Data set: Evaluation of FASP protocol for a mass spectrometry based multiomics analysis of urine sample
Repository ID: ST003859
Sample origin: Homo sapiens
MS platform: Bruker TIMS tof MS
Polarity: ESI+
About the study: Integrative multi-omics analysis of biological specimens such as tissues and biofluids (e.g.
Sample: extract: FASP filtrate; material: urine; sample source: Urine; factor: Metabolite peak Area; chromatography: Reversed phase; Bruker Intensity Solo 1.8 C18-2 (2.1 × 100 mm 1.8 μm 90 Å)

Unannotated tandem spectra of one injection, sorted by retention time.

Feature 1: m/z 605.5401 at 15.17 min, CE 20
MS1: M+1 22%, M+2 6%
53.946 (16)
69.069 (53)
71.082 (62)
184.071 (86)
236.997 (100)
265.247 (79)
331.220 (93)
587.341 (29)
603.516 (59)
605.536 (52)

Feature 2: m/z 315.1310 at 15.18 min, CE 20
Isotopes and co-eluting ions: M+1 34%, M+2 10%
40.961 (100)
53.038 (87)
57.070 (58)
61.056 (43)
65.913 (9)
82.107 (9)
129.878 (9)
146.937 (9)
157.969 (9)
158.828 (9)

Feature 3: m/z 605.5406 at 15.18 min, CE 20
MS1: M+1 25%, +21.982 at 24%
57.069 (100)
62.959 (12)
114.052 (87)
148.924 (32)
162.049 (63)
288.156 (32)
331.239 (34)
388.076 (59)
434.487 (17)
605.544 (84)

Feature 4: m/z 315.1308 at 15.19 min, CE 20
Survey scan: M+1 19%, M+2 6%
40.961 (100)
50.015 (8)
89.989 (8)
129.856 (8)
182.131 (8)
192.078 (43)
205.935 (8)
232.738 (8)
234.891 (8)
275.254 (8)

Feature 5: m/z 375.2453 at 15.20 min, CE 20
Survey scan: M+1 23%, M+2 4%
46.968 (1)
50.917 (1)
64.926 (4)
81.028 (1)
90.976 (5)
91.006 (1)
139.990 (1)
196.803 (6)
328.107 (4)
375.247 (100)

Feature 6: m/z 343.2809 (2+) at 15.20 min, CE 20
41.038 (31)
43.053 (23)
45.033 (32)
57.069 (38)
58.062 (19)
60.079 (27)
71.085 (24)
184.069 (66)
264.265 (100)
265.268 (24)

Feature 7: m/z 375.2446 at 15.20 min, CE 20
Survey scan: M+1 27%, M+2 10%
44.950 (1)
71.068 (5)
100.915 (1)
127.918 (1)
142.133 (1)
250.116 (3)
255.876 (6)
297.124 (3)
316.059 (4)
375.245 (100)

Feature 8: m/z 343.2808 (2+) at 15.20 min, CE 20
45.032 (40)
57.088 (28)
60.080 (42)
81.069 (23)
86.096 (27)
98.982 (26)
125.005 (26)
184.070 (100)
264.264 (87)
363.235 (21)

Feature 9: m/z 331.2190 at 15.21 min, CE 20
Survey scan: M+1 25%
46.994 (37)
177.162 (33)
232.944 (6)
233.091 (35)
254.718 (6)
259.074 (42)
287.350 (6)
291.159 (6)
292.034 (6)
331.220 (100)

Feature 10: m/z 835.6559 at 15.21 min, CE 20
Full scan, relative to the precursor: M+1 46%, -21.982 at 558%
121.100 (22)
184.070 (80)
556.142 (18)
651.531 (21)
652.523 (22)
652.591 (100)
653.595 (48)
807.453 (19)
833.629 (24)
835.650 (80)

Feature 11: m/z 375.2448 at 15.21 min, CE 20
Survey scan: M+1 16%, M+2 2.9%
42.033 (6)
136.009 (1)
184.067 (3)
221.189 (4)
249.191 (1)
282.915 (4)
294.108 (3)
297.188 (4)
312.293 (2)
375.246 (100)

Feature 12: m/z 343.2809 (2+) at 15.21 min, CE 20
45.032 (26)
51.023 (15)
55.053 (26)
57.068 (30)
82.064 (19)
86.098 (14)
124.998 (28)
184.070 (100)
264.263 (32)
265.264 (16)

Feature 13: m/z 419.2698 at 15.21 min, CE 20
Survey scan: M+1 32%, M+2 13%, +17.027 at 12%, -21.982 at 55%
68.057 (14)
84.084 (22)
106.978 (13)
117.069 (20)
163.150 (11)
180.894 (15)
265.124 (3)
334.164 (11)
340.354 (6)
419.271 (100)

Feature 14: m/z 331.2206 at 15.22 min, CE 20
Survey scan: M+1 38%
83.020 (100)
177.147 (94)
205.154 (39)
206.961 (25)
209.974 (25)
275.207 (25)
276.045 (25)
286.842 (25)
286.985 (25)
304.861 (89)

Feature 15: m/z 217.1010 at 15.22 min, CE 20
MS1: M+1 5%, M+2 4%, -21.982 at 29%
43.055 (28)
75.009 (28)
82.944 (100)
100.965 (28)
143.844 (28)
149.182 (28)

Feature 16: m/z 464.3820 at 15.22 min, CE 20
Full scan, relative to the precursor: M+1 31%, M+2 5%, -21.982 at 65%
73.065 (13)
156.073 (12)
182.048 (9)
184.071 (9)
387.083 (6)
397.314 (6)
411.278 (7)
425.101 (7)
435.296 (7)
464.381 (100)

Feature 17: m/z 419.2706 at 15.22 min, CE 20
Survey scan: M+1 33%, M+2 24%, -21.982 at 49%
57.070 (14)
109.100 (13)
111.974 (10)
151.144 (17)
153.019 (16)
182.995 (9)
184.072 (17)
215.026 (15)
236.988 (14)
419.272 (100)

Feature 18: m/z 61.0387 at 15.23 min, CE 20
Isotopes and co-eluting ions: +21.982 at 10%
42.178 (100)
43.319 (100)
53.720 (100)

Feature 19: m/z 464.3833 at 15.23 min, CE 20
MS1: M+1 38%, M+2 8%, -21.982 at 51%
53.000 (9)
55.054 (8)
184.886 (7)
213.041 (8)
287.093 (7)
332.241 (7)
366.097 (7)
432.795 (10)
435.300 (8)
464.383 (100)

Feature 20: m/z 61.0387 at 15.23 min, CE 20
55.207 (100)

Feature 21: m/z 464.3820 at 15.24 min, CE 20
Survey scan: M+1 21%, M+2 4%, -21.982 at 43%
56.925 (3)
97.884 (3)
226.044 (13)
237.020 (12)
264.265 (11)
265.045 (15)
289.044 (21)
311.003 (9)
357.083 (8)
464.383 (100)

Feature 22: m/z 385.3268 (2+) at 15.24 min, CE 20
43.054 (43)
45.034 (50)
55.053 (47)
57.068 (53)
60.044 (65)
73.027 (55)
124.997 (41)
184.071 (100)
263.254 (49)
264.264 (53)

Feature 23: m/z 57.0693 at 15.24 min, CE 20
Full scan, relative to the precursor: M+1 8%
42.094 (100)

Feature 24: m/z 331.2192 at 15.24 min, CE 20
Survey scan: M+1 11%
103.960 (11)
105.070 (62)
117.860 (11)
119.083 (54)
147.079 (100)
174.056 (11)
186.801 (11)
214.909 (11)
240.264 (62)
331.218 (26)

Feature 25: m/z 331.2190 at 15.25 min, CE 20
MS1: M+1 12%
43.055 (24)
55.016 (4)
74.977 (4)
111.864 (4)
130.075 (4)
150.101 (23)
225.126 (4)
237.752 (4)
253.997 (22)
331.219 (100)

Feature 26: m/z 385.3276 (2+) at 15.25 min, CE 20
40.713 (10)
41.040 (82)
45.033 (71)
57.069 (100)
184.074 (64)
264.265 (83)
266.928 (13)
267.245 (15)
376.272 (48)
387.166 (38)

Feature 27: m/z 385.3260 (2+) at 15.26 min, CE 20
43.021 (23)
43.054 (20)
55.053 (25)
67.041 (22)
67.053 (19)
123.113 (21)
124.999 (33)
184.070 (100)
263.252 (19)
264.266 (27)

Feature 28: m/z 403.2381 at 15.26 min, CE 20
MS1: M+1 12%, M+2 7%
57.069 (18)
135.043 (21)
235.082 (22)
262.250 (14)
279.284 (16)
283.259 (14)
324.152 (17)
346.112 (14)
371.236 (11)
403.239 (100)

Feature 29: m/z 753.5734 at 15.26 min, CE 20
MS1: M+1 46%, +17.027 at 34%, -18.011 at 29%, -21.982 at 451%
121.100 (36)
146.980 (32)
184.071 (100)
222.094 (31)
346.806 (29)
354.253 (56)
565.514 (30)
570.517 (37)
571.519 (29)
753.575 (88)

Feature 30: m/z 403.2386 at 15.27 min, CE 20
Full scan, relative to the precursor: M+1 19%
151.903 (15)
184.070 (20)
185.076 (20)
229.070 (22)
270.077 (18)
295.118 (20)
297.271 (14)
303.209 (16)
371.746 (30)
403.241 (100)

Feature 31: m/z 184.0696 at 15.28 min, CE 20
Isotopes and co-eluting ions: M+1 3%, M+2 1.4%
84.874 (100)
121.914 (100)
139.987 (100)
155.083 (100)
175.840 (100)

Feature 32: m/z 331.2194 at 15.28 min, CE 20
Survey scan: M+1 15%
71.083 (80)
94.934 (15)
115.052 (73)
116.062 (73)
136.909 (54)
140.918 (15)
168.095 (73)
178.918 (100)
179.098 (15)
217.002 (44)

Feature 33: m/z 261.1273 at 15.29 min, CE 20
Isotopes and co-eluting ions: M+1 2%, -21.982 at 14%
72.937 (100)
83.112 (21)
132.148 (21)
168.802 (21)
179.104 (81)
184.158 (21)
190.124 (21)
261.130 (77)

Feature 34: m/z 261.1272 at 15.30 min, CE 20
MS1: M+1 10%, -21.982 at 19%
49.079 (8)
176.078 (27)
194.882 (8)
261.128 (100)

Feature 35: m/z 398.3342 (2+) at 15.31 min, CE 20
41.038 (32)
43.054 (44)
45.032 (66)
57.070 (45)
163.002 (27)
184.071 (69)
262.248 (55)
264.266 (100)
265.265 (40)
321.205 (32)

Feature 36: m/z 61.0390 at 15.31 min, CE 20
49.350 (100)

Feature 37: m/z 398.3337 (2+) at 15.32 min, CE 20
41.038 (50)
43.053 (25)
57.069 (23)
71.086 (50)
124.998 (33)
184.071 (100)
262.247 (49)
263.251 (22)
264.265 (30)
318.105 (17)

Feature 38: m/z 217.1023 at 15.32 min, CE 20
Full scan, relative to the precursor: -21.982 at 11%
49.013 (26)
86.047 (26)
98.898 (26)
121.101 (100)
159.125 (26)

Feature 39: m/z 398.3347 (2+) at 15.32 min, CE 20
43.054 (28)
45.033 (26)
57.069 (21)
87.101 (12)
90.976 (14)
151.996 (16)
184.071 (100)
262.250 (19)
264.264 (41)
401.280 (12)

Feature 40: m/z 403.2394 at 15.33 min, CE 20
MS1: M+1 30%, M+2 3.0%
76.897 (6)
125.000 (16)
139.001 (25)
184.069 (28)
186.074 (24)
237.053 (14)
250.255 (17)
255.062 (24)
262.250 (30)
403.237 (100)

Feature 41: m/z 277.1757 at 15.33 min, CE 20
41.039 (98)
48.781 (16)
53.038 (100)
58.072 (91)
58.770 (16)
63.079 (16)
127.052 (80)
135.944 (54)
222.118 (79)
222.148 (54)

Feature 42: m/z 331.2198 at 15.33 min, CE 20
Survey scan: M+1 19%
41.037 (5)
71.085 (15)
75.056 (4)
86.994 (4)
131.906 (4)
142.846 (4)
149.904 (12)
181.064 (4)
266.844 (4)
331.220 (100)

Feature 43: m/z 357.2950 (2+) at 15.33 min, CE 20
57.068 (35)
59.933 (8)
59.990 (21)
85.099 (10)
166.061 (85)
184.070 (100)
264.265 (86)
299.155 (91)
300.163 (10)
430.302 (30)

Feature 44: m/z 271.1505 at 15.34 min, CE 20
67.054 (75)
87.949 (19)
105.068 (85)
119.084 (85)
121.105 (100)
144.871 (19)

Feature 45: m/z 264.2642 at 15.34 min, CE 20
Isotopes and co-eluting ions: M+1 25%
43.054 (100)
84.988 (16)
176.938 (16)
203.184 (16)
205.142 (16)
237.079 (16)
245.191 (16)

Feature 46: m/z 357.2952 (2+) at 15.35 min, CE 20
59.031 (49)
73.027 (40)
124.998 (28)
184.070 (62)
236.234 (100)
264.268 (22)
265.270 (37)
266.280 (40)
299.160 (25)
359.246 (23)

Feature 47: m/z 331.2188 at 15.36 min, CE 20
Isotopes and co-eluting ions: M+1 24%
41.065 (12)
48.995 (12)
54.041 (12)
61.041 (100)
91.908 (12)
96.052 (12)
101.043 (12)
186.016 (41)
239.233 (53)
331.219 (35)

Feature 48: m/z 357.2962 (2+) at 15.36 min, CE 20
43.053 (41)
45.979 (30)
61.292 (32)
166.542 (41)
184.070 (100)
184.085 (28)
184.100 (38)
264.264 (62)
299.158 (65)
359.217 (36)

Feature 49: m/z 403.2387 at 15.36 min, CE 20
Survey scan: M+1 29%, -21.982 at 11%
124.999 (40)
159.073 (44)
184.070 (74)
221.056 (36)
265.271 (25)
266.259 (42)
266.275 (27)
281.137 (41)
346.009 (42)
403.239 (100)

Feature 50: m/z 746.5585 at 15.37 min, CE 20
43.055 (16)
57.069 (9)
71.084 (12)
159.113 (11)
184.071 (100)
392.305 (10)
603.520 (11)
744.547 (10)
744.577 (26)
746.564 (23)

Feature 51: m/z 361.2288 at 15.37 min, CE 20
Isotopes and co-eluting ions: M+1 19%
43.041 (14)
57.891 (4)
79.052 (10)
87.961 (4)
122.973 (11)
129.028 (4)
152.852 (4)
163.991 (12)
192.856 (4)
361.227 (100)

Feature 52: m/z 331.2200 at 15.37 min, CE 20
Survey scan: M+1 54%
44.017 (24)
57.038 (20)
59.030 (21)
85.101 (15)
91.039 (3)
103.053 (11)
131.957 (3)
163.167 (3)
181.046 (10)
331.219 (100)

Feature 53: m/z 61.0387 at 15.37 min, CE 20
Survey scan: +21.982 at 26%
44.640 (100)
50.300 (100)

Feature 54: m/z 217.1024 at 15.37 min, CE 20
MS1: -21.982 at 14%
46.233 (23)
58.064 (100)
60.822 (23)
64.212 (23)
82.895 (23)
122.627 (23)
125.385 (23)
147.711 (23)
208.446 (23)

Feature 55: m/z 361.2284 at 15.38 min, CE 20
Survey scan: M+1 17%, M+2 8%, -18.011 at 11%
62.907 (10)
90.976 (52)
100.136 (10)
105.091 (10)
136.046 (48)
237.040 (30)
238.149 (48)
250.253 (40)
289.083 (34)
361.224 (100)

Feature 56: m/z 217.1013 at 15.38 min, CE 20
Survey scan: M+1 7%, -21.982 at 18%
88.975 (14)
114.982 (50)
125.865 (14)
195.117 (14)
211.951 (14)
217.103 (100)

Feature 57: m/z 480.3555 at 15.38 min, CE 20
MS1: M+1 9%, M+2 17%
58.925 (15)
61.038 (82)
148.987 (45)
156.916 (30)
164.916 (100)
364.163 (60)
391.150 (33)
420.168 (38)
437.141 (17)
480.357 (88)

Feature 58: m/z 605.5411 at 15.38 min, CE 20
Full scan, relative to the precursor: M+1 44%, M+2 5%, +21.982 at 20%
48.016 (12)
136.046 (42)
137.046 (34)
162.906 (55)
208.760 (23)
222.908 (47)
392.214 (58)
394.452 (13)
603.516 (26)
605.538 (100)

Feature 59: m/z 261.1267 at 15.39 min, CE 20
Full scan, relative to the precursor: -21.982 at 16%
41.039 (23)
44.979 (11)
120.079 (27)
123.115 (17)
134.121 (5)
153.087 (29)
228.956 (5)
232.096 (21)
261.127 (100)

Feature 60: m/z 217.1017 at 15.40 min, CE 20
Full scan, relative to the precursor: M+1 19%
41.038 (100)
171.118 (83)
201.239 (22)
217.103 (92)

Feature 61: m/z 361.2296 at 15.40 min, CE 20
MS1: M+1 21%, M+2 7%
80.946 (24)
83.022 (8)
90.972 (31)
111.054 (4)
128.146 (4)
149.939 (4)
158.018 (14)
171.890 (4)
201.824 (4)
361.227 (100)

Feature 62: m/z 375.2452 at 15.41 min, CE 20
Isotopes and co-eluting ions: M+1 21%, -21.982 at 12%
100.855 (2)
112.967 (6)
143.964 (2)
159.066 (2)
220.059 (2)
224.883 (9)
248.101 (7)
271.058 (8)
317.195 (8)
375.245 (100)

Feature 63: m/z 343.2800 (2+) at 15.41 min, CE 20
43.053 (16)
45.032 (10)
57.069 (41)
60.079 (12)
69.069 (19)
81.069 (10)
124.999 (9)
184.071 (100)
264.264 (32)
345.098 (10)

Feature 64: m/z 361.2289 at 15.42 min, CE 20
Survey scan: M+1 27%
74.974 (6)
158.961 (21)
159.081 (6)
165.100 (6)
183.146 (6)
184.887 (8)
277.103 (6)
301.017 (6)
318.172 (15)
361.229 (100)

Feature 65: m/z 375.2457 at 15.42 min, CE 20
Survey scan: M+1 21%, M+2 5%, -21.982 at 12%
116.944 (1)
189.029 (1)
204.843 (1)
210.052 (1)
214.130 (1)
249.106 (5)
251.313 (1)
259.129 (3)
296.126 (4)
375.246 (100)

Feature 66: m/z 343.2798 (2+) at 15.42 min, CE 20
55.054 (49)
57.070 (40)
67.053 (25)
71.073 (28)
124.998 (40)
166.059 (24)
184.072 (100)
217.012 (24)
236.231 (38)
264.267 (60)

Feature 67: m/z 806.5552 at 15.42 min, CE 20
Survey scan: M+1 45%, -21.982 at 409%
146.981 (69)
184.070 (100)
491.245 (15)
601.512 (14)
602.517 (13)
603.519 (13)
623.493 (21)
626.580 (12)
804.538 (20)
806.554 (98)

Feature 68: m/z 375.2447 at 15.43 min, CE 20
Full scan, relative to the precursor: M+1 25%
95.052 (11)
145.098 (7)
175.845 (6)
211.034 (6)
249.103 (7)
259.973 (7)
287.124 (8)
295.111 (2)
296.122 (14)
375.246 (100)

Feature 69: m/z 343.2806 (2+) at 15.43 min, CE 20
41.038 (38)
43.054 (34)
57.072 (18)
81.069 (17)
98.982 (32)
124.996 (15)
149.020 (23)
184.070 (100)
185.073 (22)
264.264 (47)

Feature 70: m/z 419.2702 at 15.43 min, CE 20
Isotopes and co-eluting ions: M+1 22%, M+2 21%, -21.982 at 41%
43.053 (14)
52.999 (10)
71.073 (4)
122.973 (5)
193.052 (4)
199.001 (12)
207.227 (7)
266.078 (8)
353.212 (8)
419.270 (100)

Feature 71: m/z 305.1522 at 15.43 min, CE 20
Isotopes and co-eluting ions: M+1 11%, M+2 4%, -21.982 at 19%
51.027 (9)
94.014 (9)
124.969 (49)
178.144 (9)
185.040 (9)
212.235 (43)
227.171 (9)
248.253 (9)
305.155 (100)

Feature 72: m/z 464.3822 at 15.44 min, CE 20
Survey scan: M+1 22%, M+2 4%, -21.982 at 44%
44.049 (5)
89.950 (1)
130.146 (1)
171.984 (1)
184.071 (3)
385.285 (6)
387.069 (7)
449.835 (5)
450.985 (1)
464.382 (100)

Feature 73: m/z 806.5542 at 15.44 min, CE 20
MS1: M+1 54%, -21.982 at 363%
94.071 (11)
109.098 (10)
146.979 (80)
184.070 (100)
603.522 (22)
619.587 (12)
623.486 (18)
625.510 (17)
804.542 (22)
806.554 (76)

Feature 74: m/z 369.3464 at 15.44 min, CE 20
40.030 (32)
41.039 (77)
43.060 (55)
45.032 (69)
57.070 (43)
67.050 (33)
69.069 (33)
121.064 (31)
121.098 (35)
369.345 (100)

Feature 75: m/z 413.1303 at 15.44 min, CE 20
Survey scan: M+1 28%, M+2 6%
45.033 (56)
51.990 (5)
53.084 (5)
57.067 (38)
88.943 (5)
119.084 (45)
142.936 (100)
244.009 (16)
302.141 (10)
391.253 (24)

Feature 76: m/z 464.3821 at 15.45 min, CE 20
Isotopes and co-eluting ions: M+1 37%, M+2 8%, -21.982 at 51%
57.068 (4)
124.999 (6)
138.984 (6)
260.942 (6)
280.100 (4)
293.207 (4)
377.190 (5)
393.128 (6)
433.798 (7)
464.383 (100)

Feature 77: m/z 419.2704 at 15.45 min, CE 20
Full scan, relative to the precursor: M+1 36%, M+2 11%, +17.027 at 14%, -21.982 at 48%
57.031 (9)
60.080 (12)
122.970 (8)
154.987 (8)
184.072 (16)
226.078 (7)
276.162 (10)
321.132 (8)
363.216 (7)
419.270 (100)

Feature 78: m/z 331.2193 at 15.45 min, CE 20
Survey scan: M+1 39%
57.068 (48)
91.053 (34)
96.043 (7)
117.107 (7)
131.124 (7)
157.813 (7)
162.205 (7)
186.990 (7)
239.131 (7)
331.220 (100)

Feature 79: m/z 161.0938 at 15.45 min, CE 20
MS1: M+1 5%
51.023 (40)
59.988 (10)
120.023 (10)
128.061 (62)
161.096 (100)

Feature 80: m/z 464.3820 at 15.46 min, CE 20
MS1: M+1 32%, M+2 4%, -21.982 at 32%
43.053 (9)
107.085 (5)
136.931 (5)
239.075 (4)
267.045 (5)
295.117 (4)
373.302 (4)
377.181 (5)
433.798 (7)
464.382 (100)

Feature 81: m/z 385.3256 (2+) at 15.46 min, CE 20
57.070 (33)
71.085 (27)
104.106 (26)
111.117 (25)
130.073 (22)
184.069 (100)
185.074 (35)
195.132 (21)
250.247 (22)
264.264 (27)

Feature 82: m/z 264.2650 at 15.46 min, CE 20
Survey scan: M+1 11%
43.017 (100)
54.004 (18)
58.082 (20)
137.995 (18)
163.830 (18)
207.966 (78)
243.290 (18)
264.263 (72)

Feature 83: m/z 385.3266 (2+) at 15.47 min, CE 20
55.055 (42)
82.943 (42)
96.081 (39)
104.104 (40)
184.070 (100)
236.233 (44)
250.255 (40)
263.252 (39)
264.266 (94)
265.267 (33)

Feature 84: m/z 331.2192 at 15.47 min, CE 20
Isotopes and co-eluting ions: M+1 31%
44.049 (100)
71.042 (19)
101.928 (19)
142.175 (19)
159.971 (19)
188.218 (19)
214.227 (19)
219.891 (19)
226.792 (19)
331.217 (38)

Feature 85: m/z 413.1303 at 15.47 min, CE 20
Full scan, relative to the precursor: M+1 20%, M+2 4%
57.070 (50)
121.064 (41)
142.936 (100)
149.994 (25)
170.099 (29)
205.989 (35)
210.118 (37)
232.024 (28)
272.152 (30)
332.215 (28)

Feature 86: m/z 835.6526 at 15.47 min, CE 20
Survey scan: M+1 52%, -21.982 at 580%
146.979 (19)
184.070 (100)
650.571 (30)
651.524 (20)
651.577 (19)
652.587 (59)
653.596 (36)
654.599 (16)
776.581 (25)
835.653 (66)

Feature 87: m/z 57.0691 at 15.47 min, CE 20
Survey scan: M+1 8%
40.784 (100)

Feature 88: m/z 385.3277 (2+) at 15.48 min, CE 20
43.054 (42)
46.064 (34)
56.050 (43)
57.070 (48)
58.068 (34)
60.042 (41)
73.027 (26)
264.265 (100)
265.265 (33)
331.125 (30)

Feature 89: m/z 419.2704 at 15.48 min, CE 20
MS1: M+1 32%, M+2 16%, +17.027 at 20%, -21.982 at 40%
66.896 (2)
82.016 (2)
114.900 (2)
121.003 (2)
153.994 (9)
174.803 (2)
198.998 (10)
257.994 (11)
259.993 (11)
419.268 (100)

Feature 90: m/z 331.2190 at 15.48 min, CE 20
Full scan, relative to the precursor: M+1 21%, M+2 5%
164.878 (14)
198.072 (4)
223.094 (20)
268.851 (4)
273.907 (4)
287.143 (13)
291.052 (4)
291.224 (4)
308.094 (8)
331.220 (100)

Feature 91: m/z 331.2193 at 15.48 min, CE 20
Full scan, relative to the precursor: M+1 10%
61.042 (65)
61.090 (16)
98.056 (16)
152.925 (16)
153.907 (16)
159.006 (16)
168.137 (16)
271.201 (62)
314.081 (55)
331.220 (100)

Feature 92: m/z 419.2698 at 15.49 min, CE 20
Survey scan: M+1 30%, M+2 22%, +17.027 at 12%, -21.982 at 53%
55.053 (31)
70.072 (10)
124.969 (10)
144.939 (10)
155.008 (31)
174.988 (11)
216.067 (8)
262.251 (12)
371.764 (10)
419.272 (100)

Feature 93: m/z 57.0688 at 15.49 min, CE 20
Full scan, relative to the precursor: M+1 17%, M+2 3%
45.100 (100)

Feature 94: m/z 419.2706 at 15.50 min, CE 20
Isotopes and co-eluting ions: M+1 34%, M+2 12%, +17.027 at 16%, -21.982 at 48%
55.944 (19)
71.084 (14)
114.976 (26)
123.114 (16)
128.983 (15)
146.981 (17)
229.069 (15)
235.822 (17)
265.250 (15)
419.271 (100)

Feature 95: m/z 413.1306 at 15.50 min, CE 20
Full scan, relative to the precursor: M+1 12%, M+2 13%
43.053 (29)
44.055 (28)
91.894 (32)
142.936 (100)
144.926 (56)
145.096 (36)
169.981 (52)
184.070 (89)
227.045 (30)
353.333 (54)

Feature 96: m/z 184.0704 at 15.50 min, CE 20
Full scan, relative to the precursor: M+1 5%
71.011 (75)
93.069 (74)
98.982 (16)
184.068 (100)

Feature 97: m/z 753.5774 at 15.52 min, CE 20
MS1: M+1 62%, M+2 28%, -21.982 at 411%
146.979 (18)
184.071 (100)
384.244 (16)
571.517 (18)
579.525 (43)
597.489 (15)
612.543 (16)
725.551 (18)
726.523 (16)
753.573 (70)

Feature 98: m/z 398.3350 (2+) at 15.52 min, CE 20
41.038 (96)
43.054 (40)
45.033 (100)
58.039 (40)
71.084 (70)
86.096 (76)
124.998 (45)
184.070 (93)
263.261 (39)
264.262 (47)

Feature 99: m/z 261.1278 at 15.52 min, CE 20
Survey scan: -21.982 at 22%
54.978 (12)
59.973 (12)
95.059 (12)
108.928 (12)
119.058 (12)
125.863 (12)
160.112 (54)
186.090 (26)
202.996 (33)
261.128 (100)

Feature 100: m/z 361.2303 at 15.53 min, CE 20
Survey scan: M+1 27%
131.964 (3)
133.098 (11)
161.997 (3)
184.071 (15)
212.766 (3)
262.762 (3)
270.115 (3)
293.352 (3)
301.173 (12)
361.231 (100)
